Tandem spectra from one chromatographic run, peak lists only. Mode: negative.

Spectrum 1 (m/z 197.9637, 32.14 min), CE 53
# mz,Rel. Int. (%)
61.988,100
68.996,33
89.006,14
160.844,13
162.840,51
171.948,12

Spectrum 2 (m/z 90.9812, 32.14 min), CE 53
# mz,Rel. Int. (%)
51.179,93
58.410,91
59.655,77
62.626,83
65.663,89
69.117,100
73.306,78
77.543,82
78.354,97
80.515,86

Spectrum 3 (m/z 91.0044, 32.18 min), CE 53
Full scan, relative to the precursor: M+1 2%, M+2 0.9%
# mz,Rel. Int. (%)
77.131,100

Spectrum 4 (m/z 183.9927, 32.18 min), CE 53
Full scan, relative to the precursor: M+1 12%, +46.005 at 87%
# mz,Rel. Int. (%)
59.907,2
63.952,3
68.996,100
69.999,51
91.992,5
112.987,12
113.990,22
118.836,2

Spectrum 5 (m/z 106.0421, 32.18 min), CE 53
# mz,Rel. Int. (%)
59.871,41
63.637,50
71.325,46
82.993,53
86.737,50
91.993,58
106.042,100

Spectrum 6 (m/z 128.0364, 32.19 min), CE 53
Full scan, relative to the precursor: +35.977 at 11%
# mz,Rel. Int. (%)
54.046,30
64.933,33
91.989,39
109.005,41
109.925,36
128.037,100

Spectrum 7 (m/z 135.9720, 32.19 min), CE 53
# mz,Rel. Int. (%)
52.033,4
61.988,100
91.989,9
135.972,21

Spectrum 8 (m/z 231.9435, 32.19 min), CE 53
# mz,Rel. Int. (%)
61.988,100
91.992,7
99.927,18
108.930,5
115.922,5
127.848,4
208.950,5

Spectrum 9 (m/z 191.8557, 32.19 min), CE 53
# mz,Rel. Int. (%)
61.988,100
91.990,19
92.999,32
95.035,10
145.864,24
163.874,13

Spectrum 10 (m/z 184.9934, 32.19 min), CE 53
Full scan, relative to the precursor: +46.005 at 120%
# mz,Rel. Int. (%)
68.996,100
91.990,20
95.110,13
110.051,14
114.991,27
161.151,13

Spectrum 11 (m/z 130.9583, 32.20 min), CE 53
# mz,Rel. Int. (%)
53.559,58
65.490,79
86.941,100
91.990,92

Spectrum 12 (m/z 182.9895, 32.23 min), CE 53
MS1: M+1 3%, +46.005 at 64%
# mz,Rel. Int. (%)
68.996,100
112.987,28

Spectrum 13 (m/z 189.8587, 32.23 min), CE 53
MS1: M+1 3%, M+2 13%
# mz,Rel. Int. (%)
61.988,100
75.030,4
88.080,3
91.992,3
143.867,61
161.877,31
164.888,3

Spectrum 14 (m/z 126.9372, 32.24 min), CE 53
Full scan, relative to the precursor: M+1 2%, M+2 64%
# mz,Rel. Int. (%)
59.085,4
82.947,100
91.992,5

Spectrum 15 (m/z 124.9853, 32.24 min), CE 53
# mz,Rel. Int. (%)
61.988,100
79.958,4
91.992,5
96.961,14

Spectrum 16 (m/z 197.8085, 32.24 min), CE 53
# mz,Rel. Int. (%)
61.988,100
68.996,45
112.986,15
113.977,14
162.840,60
186.875,15
197.809,35

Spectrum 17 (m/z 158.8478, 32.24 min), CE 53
# mz,Rel. Int. (%)
68.996,77
93.099,56
97.595,52
158.848,100

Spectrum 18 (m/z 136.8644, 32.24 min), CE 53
# mz,Rel. Int. (%)
65.999,36
75.004,16
79.958,34
93.035,29
94.904,15
136.864,100

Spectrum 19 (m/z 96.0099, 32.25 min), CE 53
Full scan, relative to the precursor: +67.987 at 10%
# mz,Rel. Int. (%)
50.003,61
68.014,100
91.991,33
96.010,26

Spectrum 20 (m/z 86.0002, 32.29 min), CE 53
# mz,Rel. Int. (%)
53.652,3
55.766,3
56.787,3
58.513,4
59.389,4
63.358,3
80.650,4
86.000,100

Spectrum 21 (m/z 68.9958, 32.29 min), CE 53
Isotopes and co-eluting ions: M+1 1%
# mz,Rel. Int. (%)
57.819,100
60.694,82
63.820,82

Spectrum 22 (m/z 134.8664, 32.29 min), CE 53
# mz,Rel. Int. (%)
65.014,9
74.090,6
89.056,7
91.989,13
91.994,9
92.026,23
98.122,6
99.927,16
134.867,100

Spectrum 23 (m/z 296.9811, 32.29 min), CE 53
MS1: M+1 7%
# mz,Rel. Int. (%)
65.045,5
68.996,100
72.877,6
112.987,14
119.052,15
160.877,7
183.013,19

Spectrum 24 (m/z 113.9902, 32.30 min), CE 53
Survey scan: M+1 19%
# mz,Rel. Int. (%)
68.996,74
69.999,100
82.939,31
91.991,34

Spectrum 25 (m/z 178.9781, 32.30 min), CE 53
# mz,Rel. Int. (%)
50.765,17
67.732,17
72.575,18
77.123,19
84.991,100
91.989,21
99.160,20
106.196,23
122.524,23
130.316,21
148.614,19
152.367,20

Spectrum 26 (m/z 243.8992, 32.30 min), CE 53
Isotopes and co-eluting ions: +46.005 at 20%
# mz,Rel. Int. (%)
55.835,8
61.988,100
63.674,8
86.080,10
86.701,11
89.692,10
91.993,10
96.437,9
107.272,11
133.691,11
134.529,11
169.297,11

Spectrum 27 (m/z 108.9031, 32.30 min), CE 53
# mz,Rel. Int. (%)
51.862,74
53.658,74
69.967,71
71.905,94
76.175,87
87.193,100
88.239,100
99.694,93

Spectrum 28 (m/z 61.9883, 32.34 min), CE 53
# mz,Rel. Int. (%)
61.988,100

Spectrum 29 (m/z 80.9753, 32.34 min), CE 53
# mz,Rel. Int. (%)
50.673,73
59.250,86
67.151,100

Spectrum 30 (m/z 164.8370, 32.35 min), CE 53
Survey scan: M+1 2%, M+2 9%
# mz,Rel. Int. (%)
61.023,10
61.988,48
65.028,11
65.998,16
86.889,12
164.837,100

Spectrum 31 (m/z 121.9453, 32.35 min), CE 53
# mz,Rel. Int. (%)
50.161,2
51.319,2
52.634,3
61.988,100
68.825,2
82.049,2
82.225,2
82.291,2
90.423,3
91.990,4
101.749,3
119.444,3

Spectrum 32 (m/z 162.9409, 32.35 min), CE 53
# mz,Rel. Int. (%)
50.358,2
58.647,2
60.976,2
61.988,100
70.258,2
83.318,2

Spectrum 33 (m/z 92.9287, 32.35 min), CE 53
# mz,Rel. Int. (%)
64.007,21
65.015,100
65.999,29
92.929,65

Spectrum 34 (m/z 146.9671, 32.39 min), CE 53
# mz,Rel. Int. (%)
61.988,100

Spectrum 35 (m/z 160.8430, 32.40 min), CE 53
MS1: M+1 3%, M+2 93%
# mz,Rel. Int. (%)
77.525,3
91.993,5
156.362,4
160.843,100

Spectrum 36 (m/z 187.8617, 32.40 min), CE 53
# mz,Rel. Int. (%)
61.988,100
91.991,3
141.869,61
159.880,43
187.862,8

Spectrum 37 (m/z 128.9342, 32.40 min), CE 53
# mz,Rel. Int. (%)
69.364,10
70.808,8
74.795,7
76.753,9
83.129,8
84.944,100
97.534,8
99.207,9
120.966,9

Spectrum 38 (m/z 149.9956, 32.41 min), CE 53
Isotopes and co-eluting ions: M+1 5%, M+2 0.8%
# mz,Rel. Int. (%)
61.863,39
69.313,46
75.453,49
91.992,100
95.101,44
98.813,51
101.676,51

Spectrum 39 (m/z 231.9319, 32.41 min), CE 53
# mz,Rel. Int. (%)
54.016,3
61.988,100
91.993,5
99.927,11
118.093,4
157.013,4
221.192,4

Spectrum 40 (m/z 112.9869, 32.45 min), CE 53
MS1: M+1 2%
# mz,Rel. Int. (%)
68.996,100
112.987,4

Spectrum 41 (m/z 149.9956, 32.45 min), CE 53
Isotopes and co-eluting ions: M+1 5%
# mz,Rel. Int. (%)
50.795,12
62.354,11
86.351,12
106.006,51
149.996,100

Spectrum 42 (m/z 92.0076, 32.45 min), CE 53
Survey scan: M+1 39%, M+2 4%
# mz,Rel. Int. (%)
54.491,78
70.257,100
75.515,85
80.368,85

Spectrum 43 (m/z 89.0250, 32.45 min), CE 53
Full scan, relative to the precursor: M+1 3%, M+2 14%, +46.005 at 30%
# mz,Rel. Int. (%)
50.415,9
61.738,12
65.799,11
89.025,100

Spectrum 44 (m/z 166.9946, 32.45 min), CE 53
# mz,Rel. Int. (%)
52.956,12
68.996,100
91.990,22
116.011,14
124.988,16

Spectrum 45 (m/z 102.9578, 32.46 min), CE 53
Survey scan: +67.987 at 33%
# mz,Rel. Int. (%)
56.907,36
61.988,100
74.058,37
74.075,36
86.867,34
91.989,49
91.993,79

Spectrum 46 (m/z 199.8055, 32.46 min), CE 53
# mz,Rel. Int. (%)
55.063,36
61.988,100
69.909,30
90.053,38
127.098,37
164.837,42
170.792,39
177.976,40

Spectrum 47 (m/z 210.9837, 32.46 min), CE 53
# mz,Rel. Int. (%)
68.996,98
91.992,100
124.895,72
158.119,74

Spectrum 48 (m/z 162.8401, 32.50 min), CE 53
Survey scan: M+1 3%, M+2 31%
# mz,Rel. Int. (%)
61.988,100
77.966,2
103.853,2
151.967,2
162.841,52

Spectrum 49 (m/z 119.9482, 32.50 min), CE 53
# mz,Rel. Int. (%)
61.988,100

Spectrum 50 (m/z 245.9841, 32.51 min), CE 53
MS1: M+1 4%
# mz,Rel. Int. (%)
61.988,100

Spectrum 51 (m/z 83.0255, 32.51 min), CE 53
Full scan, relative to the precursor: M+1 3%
# mz,Rel. Int. (%)
55.171,8
61.694,7
83.026,100

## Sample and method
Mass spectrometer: Thermo Q Exactive Orbitrap
Preparation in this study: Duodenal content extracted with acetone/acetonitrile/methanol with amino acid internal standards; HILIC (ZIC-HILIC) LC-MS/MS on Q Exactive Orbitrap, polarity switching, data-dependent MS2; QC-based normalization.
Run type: pooled QC
Sample: sample source: Quality Control; treatment group: Quality Control; chromatography: HILIC; Merck SeQuant ZIC-HILIC (150 x 2.1 mm, 5 µm)
Project: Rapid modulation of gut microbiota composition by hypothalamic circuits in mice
